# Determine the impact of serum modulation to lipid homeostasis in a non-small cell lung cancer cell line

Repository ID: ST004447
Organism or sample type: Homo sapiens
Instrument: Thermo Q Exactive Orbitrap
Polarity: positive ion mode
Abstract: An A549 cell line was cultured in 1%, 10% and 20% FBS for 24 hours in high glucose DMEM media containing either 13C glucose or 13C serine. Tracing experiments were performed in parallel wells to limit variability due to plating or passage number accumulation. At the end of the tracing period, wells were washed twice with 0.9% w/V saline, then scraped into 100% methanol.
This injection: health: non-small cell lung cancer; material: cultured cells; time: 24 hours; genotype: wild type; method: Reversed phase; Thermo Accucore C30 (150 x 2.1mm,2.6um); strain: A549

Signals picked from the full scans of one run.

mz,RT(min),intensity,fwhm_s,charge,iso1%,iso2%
904.864,24.90,1.7e5,10,-,-,-
892.825,24.90,1.7e5,9,-,-,-
907.873,24.90,1.6e5,9,-,-,-
906.869,24.90,1.5e5,10,-,-,-
670.241,24.90,1.2e5,191,-,-,-
1316.198,24.91,3.5e5,5,1,81,50
980.862,24.91,1.4e5,15,-,-,-
887.815,24.91,1.4e5,6,1,67,-
737.554,24.91,1.2e5,10,-,-,-
881.857,24.92,1.9e5,8,-,-,-
871.824,24.92,1.6e5,6,-,-,-
987.888,24.92,1.6e5,40,1,73,69
986.882,24.92,1.6e5,11,-,-,-
991.894,24.92,1.3e5,8,-,-,-
995.911,24.92,1.1e5,27,1,94,-
875.837,24.93,3.2e5,8,1,79,-
864.800,24.93,2.7e5,8,1,69,45
873.831,24.93,2.6e5,7,1,67,-
884.805,24.93,2.3e5,7,1,57,35
867.811,24.94,6.3e5,8,1,57,53
957.857,24.94,5.1e5,7,1,62,81
877.844,24.94,3.8e5,8,1,65,84
983.868,24.94,3.0e5,10,1,67,-
981.859,24.94,2.1e5,8,1,81,-
967.889,24.94,1.7e5,10,1,78,-
956.852,24.94,1.7e5,9,-,-,-
993.902,24.94,1.4e5,8,-,-,-
697.591,24.94,1.4e5,8,-,-,-
883.864,24.94,1.3e5,8,1,62,96
887.878,24.94,1.2e5,8,-,-,-
1321.154,24.94,1.1e5,4,-,-,-
698.593,24.94,1.0e5,6,-,-,-
964.879,24.95,1.4e5,8,-,-,-
872.828,24.95,1.2e5,9,-,-,-
966.886,24.95,1.2e5,10,-,-,-
882.860,24.95,1.1e5,8,-,-,-
997.917,24.95,1.0e5,8,-,-,-
837.800,24.96,1.3e5,11,-,-,-
970.898,24.96,1.1e5,10,-,-,-
834.790,24.97,1.4e5,16,-,-,-
971.903,24.98,1.4e5,8,-,-,-
969.896,24.99,1.4e5,12,-,-,-
942.880,24.99,1.1e5,8,-,-,-
851.827,25.00,1.1e5,9,1,66,73
838.785,25.01,3.6e5,11,1,65,27
556.441,25.01,1.4e5,582,-,-,-
808.775,25.01,1.2e5,13,1,59,-
841.796,25.01,1.2e5,6,-,-,-
985.879,25.11,2.2e5,29,-,-,-
1037.911,25.11,1.1e5,17,-,-,-
949.912,25.15,1.4e5,19,-,-,-
943.891,25.17,2.7e5,18,1,70,98
930.848,25.18,7.5e5,8,1,65,55
941.884,25.18,2.3e5,17,1,87,-
1011.895,25.18,2.0e5,15,1,82,84
957.859,25.18,1.3e5,16,-,-,-
1006.878,25.18,1.3e5,13,-,-,-
945.858,25.18,1.2e5,6,-,-,-
947.905,25.19,2.1e5,17,-,-,-
938.812,25.19,1.7e5,10,1,63,89
1009.888,25.20,1.5e5,19,1,90,-
940.881,25.21,1.5e5,16,-,-,-
669.558,25.21,1.3e5,10,-,-,-
664.602,25.22,1.0e6,9,1,44,10
910.790,25.25,2.1e5,9,1,65,-
961.880,25.25,2.1e5,16,1,71,-
933.929,25.25,2.1e5,10,1,53,-
916.810,25.25,1.9e5,10,-,-,-
958.866,25.25,1.2e5,5,-,-,-
920.824,25.26,2.5e5,8,1,61,105
928.771,25.26,1.9e5,6,1,65,59
912.797,25.27,7.2e5,8,1,63,57
929.916,25.27,4.7e5,9,1,59,69
924.837,25.27,3.0e5,8,1,66,63
918.818,25.27,2.0e5,6,1,63,-
638.587,25.27,1.7e5,8,-,-,-
1206.331,25.27,1.0e5,26,-,-,-
909.789,25.28,3.6e5,8,-,-,-
630.191,25.28,1.8e5,290,-,-,-
935.803,25.28,1.0e5,11,-,-,-
925.902,25.29,6.2e5,9,1,59,80
917.814,25.29,1.2e5,9,-,-,-
608.560,25.30,2.1e5,8,-,-,-
948.909,25.30,1.3e5,17,-,-,-
610.567,25.30,1.1e5,5,-,-,-
935.934,25.31,1.3e5,10,-,-,-
728.633,25.31,1.3e5,7,-,-,-
894.809,25.32,4.1e5,7,1,69,-
900.829,25.32,3.4e5,7,1,61,66
883.773,25.32,3.0e5,7,-,-,-
718.650,25.32,2.6e5,5,1,61,-
892.803,25.32,2.4e5,7,1,87,-
890.797,25.32,1.7e5,9,-,-,-
915.939,25.33,1.8e5,6,1,44,45
552.274,25.33,1.4e5,608,-,-,-
963.888,25.33,1.4e5,26,-,-,-
907.912,25.34,7.5e5,7,1,45,63
886.782,25.34,5.2e5,7,1,64,60
896.816,25.34,4.8e5,7,1,64,88
911.926,25.34,2.9e5,8,1,42,65
1363.202,25.34,2.4e5,5,1,115,67
609.562,25.34,1.1e5,7,-,-,-
499.366,25.34,1.1e5,63,-,-,-
711.547,25.35,2.2e5,8,1,62,-
884.776,25.35,1.8e5,8,1,72,-
580.528,25.35,1.4e5,7,-,-,-
902.755,25.35,1.2e5,8,-,-,-
582.544,25.39,1.0e5,8,-,-,-
855.811,25.40,9.3e5,7,-,-,-
857.818,25.40,5.1e5,7,1,62,76
885.911,25.40,3.4e5,6,1,58,77
889.924,25.40,1.8e5,7,1,52,86
874.815,25.40,1.3e5,6,1,69,91
863.838,25.41,1.0e6,7,1,67,-
877.885,25.41,9.6e5,7,1,49,80
861.832,25.41,6.8e5,6,1,78,-
881.898,25.41,6.3e5,6,1,48,71
870.801,25.41,1.6e5,6,1,58,93
737.563,25.41,1.5e5,7,1,57,-
868.794,25.41,1.3e5,6,1,68,-
857.757,25.42,2.4e5,6,1,51,-
744.666,25.42,2.0e5,6,-,-,-
856.815,25.43,5.3e5,7,-,-,-
913.833,25.43,1.5e5,7,-,-,-
910.822,25.43,1.4e5,6,1,71,-
860.767,25.43,1.3e5,7,-,-,-
925.872,25.43,1.2e5,5,-,-,-
721.589,25.44,6.6e5,8,1,54,23
763.577,25.55,1.1e5,5,-,-,-
770.680,25.56,1.2e5,9,1,68,102
747.604,25.57,4.4e5,7,1,56,84
1039.919,25.58,1.3e5,9,1,67,65
1035.904,25.59,2.0e5,8,1,79,94
692.633,25.60,3.1e5,7,1,49,-
921.858,25.68,2.3e5,12,1,66,82
678.618,25.69,1.4e5,7,1,56,-
1013.907,25.69,1.3e5,17,-,-,-
873.859,25.70,1.3e5,7,1,56,80
862.821,25.71,3.1e5,8,1,70,29
865.832,25.73,3.4e5,8,1,50,27
895.843,25.73,2.9e5,8,1,73,77
903.869,25.73,1.4e5,8,1,71,-
1011.900,25.73,1.1e5,19,1,80,-
905.876,25.74,1.6e5,8,1,68,86
909.889,25.75,1.3e5,8,-,-,-
892.832,25.76,1.3e5,8,1,50,-
593.569,25.76,1.2e5,48,-,-,-
912.837,25.76,1.1e5,8,1,65,-
901.864,25.76,1.0e5,9,-,-,-
652.602,25.79,2.6e5,7,1,43,-
675.677,25.79,1.1e5,6,1,56,-
836.806,25.81,3.7e5,8,1,53,29
839.816,25.81,3.4e5,8,1,60,37
851.856,25.81,1.7e5,10,1,53,79
1277.261,25.81,1.4e5,5,1,89,-
855.870,25.81,1.1e5,8,-,-,-
1270.215,25.82,4.5e5,6,1,96,50
847.843,25.82,2.3e5,9,1,56,100
845.836,25.82,1.4e5,9,1,83,-
1275.170,25.82,1.1e5,5,1,85,-
857.877,25.82,1.0e5,9,1,55,81
650.635,25.83,1.3e5,6,-,-,-
668.634,25.83,1.3e5,4,1,57,-
645.557,25.84,6.5e5,8,1,43,11
866.815,25.84,1.8e5,8,-,-,-
1263.171,25.85,7.0e5,6,1,95,54
1268.125,25.86,1.9e5,6,1,90,43
867.818,25.87,1.2e5,12,-,-,-
648.630,25.87,1.1e5,7,-,-,-
1289.186,25.90,4.5e5,7,1,104,58
823.833,25.91,1.2e5,6,1,49,80
813.800,25.91,1.2e5,7,1,60,-
1322.245,25.92,1.4e5,12,1,110,56
810.790,25.92,1.3e5,8,1,64,-
1315.201,25.93,2.9e5,5,1,101,63
694.649,25.93,2.4e5,6,1,56,-
1294.143,25.93,1.2e5,5,-,-,-
671.573,25.94,9.1e5,8,1,44,13
727.709,25.94,1.7e5,5,1,52,-
687.546,25.94,1.6e5,8,1,58,-
704.632,25.95,5.9e5,7,1,55,14
963.896,25.95,3.6e5,12,1,63,-
1348.260,25.95,2.3e5,6,1,109,63
958.879,25.95,1.8e5,13,1,68,62
966.906,25.95,1.4e5,15,1,96,64
961.889,25.96,2.8e5,14,1,79,-
969.916,25.96,1.0e5,17,1,91,-
720.607,25.97,1.2e5,8,-,-,-
965.902,25.98,2.4e5,13,-,-,-
937.880,26.02,7.3e5,11,-,-,-
936.877,26.02,4.7e5,11,-,-,-
943.900,26.02,3.5e5,11,1,74,109
697.588,26.02,2.3e5,15,1,59,-
971.923,26.02,1.1e5,17,-,-,-
939.887,26.03,4.4e5,11,1,56,69
932.864,26.03,3.2e5,11,1,65,62
614.587,26.03,2.8e5,6,1,38,-
952.930,26.03,1.3e5,10,-,-,-
947.914,26.04,3.9e5,12,1,55,80
953.934,26.04,1.3e5,12,-,-,-
935.874,26.05,6.7e5,11,-,-,-
938.884,26.05,4.5e5,11,-,-,-
975.936,26.05,1.0e5,20,-,-,-
730.648,26.06,3.3e5,8,1,50,-
951.927,26.06,2.1e5,12,-,-,-
973.929,26.08,1.1e5,16,-,-,-
989.911,26.08,1.0e5,29,-,-,-
723.604,26.11,2.3e5,8,1,58,48
950.924,26.11,1.6e5,12,-,-,-
955.940,26.11,1.0e5,14,-,-,-
917.885,26.13,6.4e5,9,1,77,-
931.931,26.13,2.8e5,9,1,52,68
924.848,26.13,1.1e5,8,1,64,97
919.892,26.14,8.1e5,8,1,64,99
923.905,26.14,6.5e5,8,1,59,68
694.639,26.14,4.6e5,14,1,34,14
915.878,26.14,4.4e5,9,1,73,-
927.919,26.14,3.4e5,9,1,67,86
906.848,26.15,4.4e5,9,1,64,52
914.813,26.15,1.4e5,7,1,68,79
935.945,26.17,1.4e5,9,1,64,-
895.883,26.22,4.2e5,7,-,-,-
889.863,26.22,2.2e5,7,-,-,-
897.889,26.23,3.1e5,8,1,64,83
905.916,26.23,2.8e5,7,1,48,79
901.902,26.23,2.8e5,8,1,51,98
887.856,26.23,1.3e5,8,-,-,-
910.932,26.23,1.2e5,6,-,-,-
880.833,26.24,9.9e5,9,1,56,20
883.843,26.24,3.5e5,8,1,58,67
888.859,26.24,1.3e5,6,-,-,-
893.876,26.25,3.8e5,8,1,68,-
891.870,26.25,2.9e5,8,1,78,-
890.866,26.25,1.7e5,7,-,-,-
896.886,26.26,2.4e5,8,-,-,-
909.929,26.26,1.5e5,9,-,-,-
885.788,26.26,1.3e5,8,-,-,-
659.573,26.31,1.7e5,8,1,56,-
744.665,26.33,6.4e5,13,1,52,99
1063.935,26.37,1.8e5,8,1,83,-
1065.941,26.38,2.0e5,8,1,66,82
680.633,26.38,1.9e5,8,1,53,26
1060.926,26.38,1.1e5,7,1,68,58
1069.955,26.39,1.2e5,8,1,60,61
777.642,26.43,1.8e5,8,1,55,52
775.635,26.46,1.5e5,8,1,65,-
706.649,26.47,1.3e5,8,1,58,54
628.602,26.55,1.7e5,7,1,47,-
1037.920,26.62,1.3e5,8,1,92,107
1041.934,26.63,1.3e5,10,1,72,-
868.851,26.66,1.1e5,7,1,84,-
864.837,26.67,1.5e5,10,1,79,-
867.847,26.69,1.6e5,8,-,-,-
894.847,26.70,1.1e5,29,-,-,-
997.946,26.74,1.2e5,13,-,-,-
989.919,26.75,3.4e5,11,-,-,-
680.632,26.75,2.9e5,7,1,59,-
1333.321,26.75,1.4e5,6,1,102,58
991.926,26.76,4.0e5,9,1,64,75
987.914,26.76,1.4e5,10,1,73,-
1331.232,26.77,2.1e5,6,1,103,48
990.923,26.78,2.7e5,11,-,-,-
851.863,26.78,1.0e5,7,-,-,-
986.910,26.79,2.0e5,12,-,-,-
841.831,26.79,1.1e5,6,1,66,-
696.665,26.80,3.1e5,11,1,60,-
689.562,26.80,2.3e5,9,-,-,-
672.646,26.80,2.2e5,8,1,40,-
995.939,26.80,1.8e5,12,1,60,-
1003.966,26.80,1.1e5,14,-,-,-
998.950,26.80,1.0e5,13,-,-,-
965.911,26.81,4.3e5,11,-,-,-
678.666,26.81,3.1e5,8,-,-,-
677.663,26.81,1.9e5,6,-,-,-
682.680,26.81,1.4e5,7,-,-,-
838.820,26.81,1.3e5,8,1,69,-
1324.188,26.82,8.7e5,7,1,100,59
963.905,26.82,4.0e5,12,-,-,-
971.931,26.82,3.3e5,8,1,71,91
977.951,26.82,3.0e5,9,1,58,77
680.672,26.82,2.6e5,7,1,44,-
1349.265,26.82,1.2e5,9,-,-,-
988.943,26.82,1.1e5,9,1,66,-
960.894,26.83,2.4e5,11,1,60,56
1329.265,26.83,2.4e5,5,1,82,97
981.965,26.83,1.5e5,9,1,49,92
690.565,26.83,1.3e5,10,-,-,-
967.917,26.84,3.7e5,9,1,65,85
966.914,26.84,3.0e5,9,-,-,-
676.660,26.84,2.4e5,8,-,-,-
1333.279,26.84,1.7e5,5,1,72,-
674.653,26.84,1.7e5,8,1,45,-
679.669,26.84,1.4e5,7,-,-,-
999.953,26.84,1.2e5,15,1,77,85
975.945,26.85,3.6e5,9,1,63,-
964.907,26.85,3.2e5,9,-,-,-
1347.258,26.85,3.1e5,7,1,84,-
1345.246,26.85,2.2e5,6,1,104,-
630.331,26.85,1.7e5,256,-,-,-
1340.161,26.85,1.2e5,8,1,116,83
694.649,26.87,7.1e5,9,1,55,36
720.664,26.94,4.6e5,8,1,49,65
942.907,26.97,1.0e5,16,-,-,-
955.950,26.98,1.2e5,16,-,-,-
957.956,26.99,1.2e5,18,-,-,-
937.890,27.00,1.7e5,15,1,70,-
1293.216,27.01,2.9e5,8,1,109,66
939.896,27.01,2.5e5,11,1,62,69
949.929,27.01,2.2e5,17,-,-,-
951.936,27.01,1.8e5,19,1,75,81
682.648,27.01,1.5e5,8,1,49,-
943.910,27.01,1.4e5,18,1,88,109
934.879,27.01,1.3e5,14,1,60,57
947.923,27.03,1.9e5,17,1,80,-
746.681,27.04,2.2e5,8,1,65,99
594.160,27.04,2.1e5,443,-,-,-
950.932,27.04,1.4e5,16,-,-,-
648.638,27.05,1.5e5,8,1,44,-
647.573,27.06,5.5e5,8,1,49,14
1277.235,27.06,2.9e5,7,1,81,93
654.658,27.06,1.8e5,8,1,37,42
1250.175,27.06,1.2e5,7,-,-,-
1272.157,27.07,3.3e5,6,1,100,49
1275.228,27.07,2.5e5,6,1,83,-
1273.221,27.07,1.7e5,6,1,92,-
650.645,27.08,2.0e5,7,1,64,109
908.864,27.11,6.2e5,10,1,68,23
772.696,27.12,5.5e5,6,1,58,84
913.818,27.12,1.1e5,9,-,-,-
776.709,27.13,2.7e5,7,1,52,28
656.633,27.26,2.4e5,8,1,53,-
682.649,27.30,2.6e5,7,1,58,29
798.712,27.36,1.1e5,8,1,63,96
453.238,27.47,1.0e5,83,-,-,-
1065.951,27.51,1.2e5,9,1,79,106
1017.951,27.57,2.5e5,9,1,84,108
1021.964,27.57,2.4e5,9,1,59,-
1014.941,27.58,1.7e5,8,1,66,58
1025.978,27.58,1.1e5,10,-,-,-
1023.971,27.60,1.5e5,10,-,-,-
656.633,27.60,1.2e5,8,-,-,-
922.880,27.62,1.2e5,10,-,-,-
1003.976,27.64,2.9e5,9,-,-,-
991.935,27.65,3.5e5,9,1,78,109
995.950,27.65,3.1e5,8,1,68,86
1005.983,27.65,2.5e5,9,1,69,87
1009.995,27.65,1.5e5,9,1,59,-
999.963,27.66,2.9e5,8,1,82,99
988.926,27.66,1.9e5,9,1,81,60
1004.979,27.68,2.1e5,9,-,-,-
701.620,27.80,1.2e5,8,1,67,71
696.665,27.82,8.9e5,8,1,47,63
369.351,27.82,8.5e5,10,1,27,-
722.680,27.85,1.1e5,8,1,60,66
748.695,27.87,1.6e5,8,-,-,-
750.702,27.90,1.9e5,8,1,39,51
966.924,27.90,1.6e5,10,-,-,-
978.964,27.90,1.5e5,10,-,-,-
975.953,27.91,2.1e5,12,1,80,106
967.927,27.91,2.1e5,10,1,79,104
979.967,27.91,2.1e5,11,1,62,-
962.910,27.92,1.2e5,13,-,-,-
965.920,27.93,1.8e5,11,-,-,-
971.940,27.94,1.8e5,11,1,72,95
985.987,27.94,1.2e5,11,1,66,86
981.974,27.95,1.8e5,12,1,73,79
774.711,27.96,1.4e5,9,1,56,86
936.895,28.05,1.9e5,12,1,75,32
269.189,28.06,1.5e5,677,-,-,-
369.351,28.12,9.5e5,8,1,26,-
1324.265,28.12,1.0e5,6,-,-,-
670.649,28.13,7.1e5,8,1,53,20
675.604,28.13,1.8e5,8,1,48,-
538.145,28.20,1.3e5,646,-,-,-
950.910,28.25,1.1e5,13,1,72,-
301.179,28.29,1.3e5,552,-,-,-
1378.325,28.42,1.1e5,417,-,-,-
371.162,28.50,1.6e5,431,-,-,-
582.563,28.61,1.1e5,423,-,-,-
1025.987,28.70,1.7e5,9,-,-,-
283.169,28.70,1.2e5,509,-,-,-
1019.967,28.71,1.8e5,8,1,90,-
1027.993,28.71,1.1e5,13,1,67,-
1021.973,28.72,2.2e5,9,1,67,80
1016.957,28.72,1.3e5,8,1,66,55
999.971,28.78,2.0e5,9,-,-,-
993.952,28.78,1.9e5,9,-,-,-
995.957,28.79,2.5e5,9,-,-,-
1007.998,28.79,2.4e5,9,1,62,80
1001.977,28.80,2.1e5,9,1,69,109
990.940,28.80,1.3e5,9,1,87,65
1014.018,28.80,1.1e5,10,1,63,101
997.965,28.81,2.1e5,9,1,68,-
1005.992,28.82,2.4e5,9,1,69,-
724.696,28.82,2.1e5,9,1,49,108
996.961,28.82,1.7e5,9,-,-,-
994.955,28.82,1.6e5,10,-,-,-
369.351,28.83,3.2e5,10,1,28,-
1000.974,28.83,1.4e5,10,-,-,-
1012.011,28.84,1.5e5,9,-,-,-
